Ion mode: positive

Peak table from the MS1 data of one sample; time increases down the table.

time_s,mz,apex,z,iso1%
61,200.076,4.5e3,-,-
61,470.185,3.7e3,1,18
61,318.014,3.6e3,-,-
61,198.940,1.9e4,-,-
61,77.038,1.6e4,-,-
61,88.021,1.4e4,-,-
61,136.072,1.1e4,-,-
61,91.052,1.1e4,-,-
61,231.907,1.0e4,-,-
61,151.034,9.2e3,-,-
61,259.990,8.1e3,-,-
61,280.094,7.9e3,-,-
62,385.125,4.8e3,-,-
62,255.942,7.3e3,-,-
62,174.148,5.0e3,-,-
63,339.079,9.3e3,1,15
63,307.083,8.9e3,2,27
63,255.945,7.2e3,-,-
63,174.145,5.2e3,-,-
63,272.936,4.7e3,-,-
65,158.961,7.5e3,-,-
65,274.965,3.4e3,-,-
65,218.148,8.6e3,-,-
65,236.995,3.9e3,-,-
66,189.007,1.2e4,-,-
66,255.010,3.4e3,-,-
66,241.983,3.5e3,-,-
67,218.974,4.5e3,-,-
69,236.999,3.8e3,-,-
70,145.002,4.0e3,-,-
70,357.077,3.4e3,1,24
71,112.006,4.8e3,-,-
72,159.969,1.0e4,-,-
72,220.023,5.9e3,-,-
72,241.979,3.6e3,-,-
72,130.966,1.6e4,-,-
73,185.023,5.8e3,-,-
73,218.974,4.7e3,-,-
73,257.975,6.9e3,-,-
73,165.046,6.9e3,-,-
73,255.010,3.4e3,-,-
74,255.006,3.3e3,-,-
74,201.073,1.6e4,-,-
74,263.042,5.7e3,-,-
75,111.010,4.9e3,-,-
75,290.085,1.5e4,1,12
76,272.933,4.9e3,-,-
76,129.978,4.2e3,-,-
77,255.942,8.6e3,-,-
77,289.927,3.7e3,-,-
77,185.114,5.6e3,-,-
77,279.092,5.9e3,-,-
78,218.145,2.0e4,-,-
78,273.951,1.1e4,-,-
78,220.166,3.3e3,-,-
78,130.017,3.6e3,-,-
79,202.013,3.8e3,-,-
80,218.974,4.3e3,-,-
80,272.933,5.0e3,-,-
80,279.910,3.7e3,-,-
80,231.907,5.3e3,-,-
80,226.157,3.5e3,-,-
81,182.984,4.2e3,-,-
81,218.151,1.2e4,-,-
81,185.022,6.4e3,-,-
82,255.945,7.8e3,-,-
82,307.907,3.6e3,-,-
82,167.549,3.5e3,-,-
83,176.554,4.9e3,-,-
84,146.975,3.4e3,-,-
85,255.942,8.2e3,-,-
85,130.015,3.8e3,-,-
85,101.949,3.4e3,-,-
86,236.999,3.5e3,-,-
88,322.053,5.3e3,-,-
88,229.152,5.2e3,-,-
88,306.080,1.6e4,-,-
88,159.026,1.0e4,-,-
88,284.099,7.7e3,1,15
88,309.042,5.3e3,1,12
88,559.150,1.6e4,1,20
88,353.039,1.2e4,1,16
88,119.034,3.7e3,-,-
89,308.045,6.9e3,-,-
89,371.050,4.5e3,-,-
89,129.979,4.0e3,-,-
90,195.964,4.7e3,-,-
91,141.000,2.0e4,-,-
91,198.940,1.6e4,-,-
91,273.954,1.5e4,-,-
91,77.037,1.5e4,-,-
91,88.021,1.4e4,-,-
91,188.918,1.4e4,-,-
91,100.112,1.2e4,-,-
91,350.832,1.1e4,-,-
91,231.907,1.1e4,-,-
91,375.188,7.4e3,-,-
91,368.844,5.8e3,-,-
91,317.051,4.0e3,-,-
92,239.966,4.0e3,-,-
92,255.945,8.4e3,-,-
92,236.995,4.0e3,-,-
92,325.917,3.4e3,-,-
92,255.010,3.3e3,-,-
92,220.023,5.4e3,-,-
93,160.074,7.9e3,-,-
93,185.114,5.4e3,-,-
93,220.026,6.1e3,-,-
93,195.965,4.8e3,-,-
93,126.990,4.5e3,-,-
94,129.979,4.3e3,-,-
95,272.936,5.1e3,-,-
96,185.022,5.9e3,-,-
97,255.942,8.0e3,-,-
97,215.093,7.2e3,-,-
98,241.979,3.8e3,-,-
98,255.945,8.0e3,-,-
99,195.960,4.8e3,-,-
99,236.995,4.3e3,-,-
99,257.979,6.5e3,-,-
99,174.081,3.4e3,-,-
101,272.936,4.9e3,-,-
101,218.974,4.8e3,-,-
101,255.006,3.4e3,-,-
102,128.019,2.2e4,-,-
102,185.559,3.6e3,-,-
103,195.965,5.0e3,-,-
103,272.933,4.5e3,-,-
103,279.092,5.7e3,-,-
104,220.023,7.8e3,-,-
104,79.018,7.6e3,-,-
104,220.166,3.5e3,-,-
104,118.122,9.8e3,1,9
104,290.945,8.8e3,-,-
104,160.987,1.5e4,-,-
104,203.034,9.2e3,-,-
104,162.006,4.5e3,-,-
105,257.975,6.9e3,-,-
106,187.056,5.9e3,-,-
106,293.074,4.5e3,-,-
106,357.078,3.5e3,-,-
106,134.117,1.3e4,1,7
107,255.942,8.8e3,-,-
107,255.945,8.5e3,-,-
107,176.556,4.0e3,-,-
107,241.979,3.4e3,-,-
108,274.965,3.6e3,-,-
109,285.667,6.6e3,-,-
109,129.979,4.4e3,-,-
109,185.023,7.1e3,-,-
109,417.205,7.0e3,2,47
109,412.254,6.6e3,-,-
109,436.253,5.7e3,1,23
109,218.974,4.8e3,-,-
110,417.211,6.9e3,-,-
110,255.010,3.5e3,-,-
110,167.012,9.8e3,-,-
110,336.179,3.6e3,-,-
111,272.933,5.7e3,-,-
111,255.945,8.9e3,-,-
111,272.936,5.3e3,-,-
111,370.139,4.1e3,2,37
111,323.180,4.0e3,2,40
111,351.164,1.6e4,2,31
111,271.667,4.7e3,-,-
111,309.665,4.1e3,-,-
112,349.710,3.4e3,2,49
112,280.674,7.4e3,-,-
112,338.049,4.7e3,2,32
112,388.009,4.7e3,-,-
112,247.163,4.2e3,1,28
112,320.655,4.2e3,-,-
112,236.995,3.6e3,-,-
112,346.035,1.8e4,-,-
112,355.038,1.5e4,2,23
112,542.068,1.4e4,-,-
112,112.050,1.3e4,-,-
112,327.058,1.1e4,2,26
112,136.061,1.1e4,-,-
112,653.112,7.7e3,1,24
112,630.082,6.1e3,-,-
112,350.669,3.5e3,-,-
112,413.205,3.4e3,-,-
113,328.690,5.5e3,-,-
113,700.335,4.8e3,-,-
113,361.661,4.4e3,2,45
113,124.085,4.4e3,-,-
113,556.001,3.7e3,-,-
113,152.056,1.7e4,-,-
113,354.031,1.0e4,-,-
113,669.104,7.4e3,1,23
113,550.112,5.1e3,-,-
113,656.369,8.4e3,-,-
113,391.673,5.5e3,-,-
113,479.581,4.2e3,2,42
113,329.196,3.7e3,-,-
114,738.372,1.3e4,1,30
114,358.699,9.1e3,-,-
114,254.161,4.5e3,-,-
114,760.355,3.8e3,-,-
